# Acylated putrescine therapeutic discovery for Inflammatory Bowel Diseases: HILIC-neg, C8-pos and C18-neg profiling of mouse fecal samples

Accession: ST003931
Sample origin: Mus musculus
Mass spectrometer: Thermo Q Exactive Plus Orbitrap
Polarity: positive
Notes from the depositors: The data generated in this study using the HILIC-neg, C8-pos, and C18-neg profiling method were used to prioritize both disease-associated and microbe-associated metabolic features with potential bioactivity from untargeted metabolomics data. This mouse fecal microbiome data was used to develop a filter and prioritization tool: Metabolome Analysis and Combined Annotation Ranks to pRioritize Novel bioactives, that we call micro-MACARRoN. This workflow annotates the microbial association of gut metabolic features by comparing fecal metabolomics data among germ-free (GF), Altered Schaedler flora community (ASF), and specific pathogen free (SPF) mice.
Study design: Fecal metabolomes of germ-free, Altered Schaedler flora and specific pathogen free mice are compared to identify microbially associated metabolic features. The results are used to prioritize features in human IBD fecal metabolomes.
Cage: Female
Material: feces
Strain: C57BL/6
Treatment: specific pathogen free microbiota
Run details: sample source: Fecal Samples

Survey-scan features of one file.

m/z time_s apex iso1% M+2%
885.981 511 3.8e5 110 -
611.463 511 3.3e5 - -
610.709 511 1.3e6 43 -
871.640 511 4.8e5 - -
696.650 511 4.4e5 43 -
666.640 511 3.2e5 - -
848.539 511 2.9e5 58 -
658.239 512 1.0e6 47 -
668.995 512 5.9e5 - -
669.747 512 4.3e5 - -
498.451 512 3.2e5 - -
808.267 512 1.2e6 - -
717.026 512 3.2e5 - -
793.257 512 8.8e5 - -
647.483 512 8.3e5 - -
804.551 512 7.8e5 41 -
856.630 512 4.6e5 - -
600.204 513 4.7e5 - -
871.305 513 3.9e5 - -
740.521 513 3.8e5 60 -
793.926 513 1.0e6 12 -
728.620 513 8.5e5 53 19
808.606 513 8.2e5 - -
705.769 513 4.4e5 65 -
733.576 513 3.2e5 - -
764.557 513 3.1e5 - -
599.702 513 1.1e6 - -
777.549 513 9.9e5 - -
657.988 513 8.3e5 99 -
586.439 513 7.2e5 37 -
871.975 513 4.0e5 79 -
857.633 513 3.3e5 - -
599.450 514 7.9e5 117 -
538.520 514 1.5e6 35 -
546.525 514 1.3e6 40 -
653.454 514 1.0e6 47 17
582.510 514 8.9e5 36 -
587.465 514 7.1e5 36 -
772.594 514 6.5e5 52 -
615.499 514 5.9e5 - -
